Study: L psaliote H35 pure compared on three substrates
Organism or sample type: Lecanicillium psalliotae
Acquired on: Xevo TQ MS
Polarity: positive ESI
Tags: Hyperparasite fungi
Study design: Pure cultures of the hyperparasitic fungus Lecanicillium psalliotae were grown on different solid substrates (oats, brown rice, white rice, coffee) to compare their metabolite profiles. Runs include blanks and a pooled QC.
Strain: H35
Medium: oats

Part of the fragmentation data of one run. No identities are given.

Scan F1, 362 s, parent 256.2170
Product m/z | 256.2134 | 245.1363 | 243.1166 | 242.0776 | 241.1915 | 239.1491 | 239.0945 | 237.1546 | 232.0792 | 219.0575 | 219.0323 | 216.0264 | 215.1142 | 212.1282 | 211.1461 | 203.0749 | 199.1488 | 197.1369 | 195.1152 | 177.0710 | 176.0467 | 173.0999 | 147.1155 | 143.0891 | 133.1016 | 119.0837 | 105.0777 | 105.0668
Int. | 1.000 | 0.404 | 0.415 | 0.381 | 0.328 | 0.419 | 0.316 | 0.334 | 0.336 | 0.766 | 0.505 | 0.310 | 0.316 | 0.366 | 0.455 | 0.511 | 0.927 | 0.546 | 0.363 | 0.434 | 0.440 | 0.473 | 0.802 | 0.348 | 0.342 | 0.532 | 0.308 | 0.324

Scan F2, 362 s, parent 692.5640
Product m/z | 692.5574 | 690.5624 | 674.4171 | 661.4178 | 652.3518 | 645.5344 | 635.4395 | 617.3307 | 560.3560 | 509.2116 | 476.2721 | 408.2846 | 401.2233 | 384.2237 | 381.2622 | 379.2450 | 379.1891 | 356.1791 | 300.1594 | 296.1700 | 275.0751 | 265.0888 | 264.0879 | 253.1992 | 231.2100 | 199.1447 | 194.0467 | 194.0377 | 161.1336 | 119.0589 | 91.0574 | 69.0680
Int. | 1.000 | 0.014 | 0.014 | 0.017 | 0.014 | 0.021 | 0.015 | 0.020 | 0.016 | 0.014 | 0.013 | 0.014 | 0.014 | 0.016 | 0.024 | 0.013 | 0.013 | 0.013 | 0.018 | 0.015 | 0.014 | 0.020 | 0.039 | 0.019 | 0.014 | 0.014 | 0.036 | 0.015 | 0.014 | 0.016 | 0.022 | 0.013

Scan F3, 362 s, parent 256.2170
Product m/z | 256.2170 | 245.1348 | 241.1922 | 239.1445 | 223.1456 | 219.0596 | 213.1640 | 213.1258 | 201.1366 | 201.0961 | 199.1452 | 199.1094 | 196.1195 | 195.1153 | 172.9907 | 161.1333 | 157.0997 | 147.1188 | 133.0958 | 119.0828 | 107.0861 | 102.0918
Int. | 1.000 | 0.145 | 0.207 | 0.241 | 0.164 | 0.374 | 0.207 | 0.260 | 0.264 | 0.171 | 0.163 | 0.207 | 0.212 | 0.186 | 0.237 | 0.205 | 0.315 | 0.247 | 0.177 | 0.330 | 0.150 | 0.186

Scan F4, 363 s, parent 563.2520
Product m/z | 563.5845 | 563.4668 | 563.3479 | 563.2668
Int. | 0.018 | 0.028 | 0.162 | 1.000

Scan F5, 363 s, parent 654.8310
Product m/z | 640.3883 | 639.4073 | 638.3897 | 638.3465 | 604.3468 | 603.3462 | 495.3178 | 495.2982 | 459.2781 | 409.3158 | 399.2133 | 279.0013 | 248.0924 | 243.0492 | 227.1423 | 226.1447 | 151.1152
Int. | 0.299 | 0.222 | 0.333 | 0.215 | 0.461 | 0.343 | 0.227 | 0.478 | 0.213 | 0.369 | 0.229 | 0.304 | 0.415 | 0.325 | 0.282 | 1.000 | 0.290

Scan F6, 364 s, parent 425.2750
Product m/z | 410.3128 | 409.3086 | 407.2870 | 406.2574 | 392.3045 | 385.1541 | 384.1188 | 383.2733 | 369.1187 | 343.0971 | 341.0128 | 339.2317 | 327.2324 | 324.9712 | 313.2186 | 311.1949 | 307.2080 | 304.1989 | 303.1962 | 286.1879 | 285.1856 | 267.1742 | 265.1544 | 249.1712 | 245.1546 | 227.1544 | 191.0963 | 161.1310 | 147.1185 | 133.1000 | 131.0824 | 119.0871 | 107.0836
Int. | 0.197 | 1.000 | 0.197 | 0.074 | 0.072 | 0.067 | 0.060 | 0.090 | 0.068 | 0.126 | 0.068 | 0.155 | 0.057 | 0.065 | 0.069 | 0.052 | 0.054 | 0.091 | 0.669 | 0.152 | 0.770 | 0.072 | 0.094 | 0.054 | 0.059 | 0.064 | 0.054 | 0.079 | 0.074 | 0.153 | 0.061 | 0.084 | 0.058

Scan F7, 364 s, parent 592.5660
Product m/z | 577.3422 | 577.1242 | 573.5154 | 573.4904 | 551.4036 | 551.3347 | 513.2012 | 512.1901 | 455.8004 | 438.1617 | 432.2877 | 431.2988 | 431.2856 | 400.9865 | 371.0631 | 330.1664 | 222.0998 | 210.1857 | 162.0784
Int. | 0.648 | 1.000 | 0.452 | 0.303 | 0.306 | 0.776 | 0.841 | 0.723 | 0.387 | 0.315 | 0.471 | 0.396 | 0.708 | 0.426 | 0.288 | 0.489 | 0.817 | 0.703 | 0.419

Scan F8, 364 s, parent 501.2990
Product m/z | 483.3732 | 483.2476 | 482.3798 | 470.3918 | 463.3222 | 463.2845 | 463.2469 | 462.2742 | 461.3283 | 461.3046 | 461.2670 | 459.2744 | 459.1448 | 457.3036 | 409.3204 | 399.3649 | 377.2771 | 341.0198 | 323.0247 | 281.0469 | 277.2692 | 276.2709 | 239.0180 | 237.1496 | 236.1501 | 196.0931
Int. | 0.120 | 0.142 | 0.451 | 0.087 | 0.179 | 1.000 | 0.240 | 0.140 | 0.277 | 0.328 | 0.465 | 0.094 | 0.103 | 0.119 | 0.093 | 0.092 | 0.086 | 0.094 | 0.107 | 0.128 | 0.088 | 0.418 | 0.133 | 0.103 | 0.160 | 0.082

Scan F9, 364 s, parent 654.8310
Product m/z | 639.3934 | 639.3657 | 638.3791 | 637.3780 | 636.3750 | 622.3745 | 622.3459 | 621.3599 | 620.3628 | 604.3578 | 603.3455 | 585.3328 | 575.3322 | 529.2122 | 495.3027 | 321.0880 | 280.2327 | 248.0913 | 226.1459 | 200.9723 | 151.1157 | 133.0943
Int. | 0.189 | 0.184 | 0.681 | 0.257 | 0.202 | 0.188 | 0.267 | 0.584 | 0.229 | 0.215 | 0.916 | 0.260 | 0.204 | 0.187 | 0.778 | 0.187 | 0.201 | 0.413 | 1.000 | 0.189 | 0.385 | 0.230

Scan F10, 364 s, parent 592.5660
Product m/z | 577.1363 | 551.3456 | 530.4866 | 512.1987 | 439.3352 | 432.2975 | 431.2918 | 408.3198 | 400.9916 | 394.3988 | 330.1644 | 314.1125 | 281.0523 | 276.2675 | 237.0827 | 222.0991 | 222.0861 | 210.1806 | 182.1541 | 162.0791
Int. | 0.510 | 0.831 | 0.505 | 1.000 | 0.264 | 0.697 | 0.296 | 0.311 | 0.346 | 0.438 | 0.612 | 0.303 | 0.323 | 0.704 | 0.295 | 0.922 | 0.416 | 0.903 | 0.484 | 0.844

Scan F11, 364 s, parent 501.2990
Product m/z | 486.3368 | 483.3791 | 482.3943 | 482.3689 | 464.2751 | 463.3725 | 463.3233 | 463.2808 | 462.3270 | 462.2585 | 461.3224 | 461.2938 | 461.2700 | 461.2487 | 460.3217 | 460.2943 | 460.2431 | 459.2728 | 457.3197 | 455.1913 | 445.2643 | 415.0424 | 319.1885 | 281.0540 | 276.2704 | 276.2558 | 238.9595 | 238.1605 | 237.1538 | 236.1477 | 83.0842
Int. | 0.124 | 0.134 | 0.146 | 0.328 | 0.135 | 0.080 | 0.318 | 1.000 | 0.137 | 0.171 | 0.494 | 0.250 | 0.161 | 0.288 | 0.118 | 0.130 | 0.082 | 0.089 | 0.201 | 0.095 | 0.127 | 0.093 | 0.130 | 0.103 | 0.344 | 0.154 | 0.086 | 0.124 | 0.118 | 0.332 | 0.074

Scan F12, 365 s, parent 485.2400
Product m/z | 467.2473 | 447.2889 | 445.2708 | 377.2658 | 360.2588 | 359.2562 | 338.2780 | 337.2744 | 263.2398 | 148.9982
Int. | 0.030 | 0.046 | 0.055 | 0.070 | 0.042 | 0.246 | 0.246 | 1.000 | 0.034 | 0.371
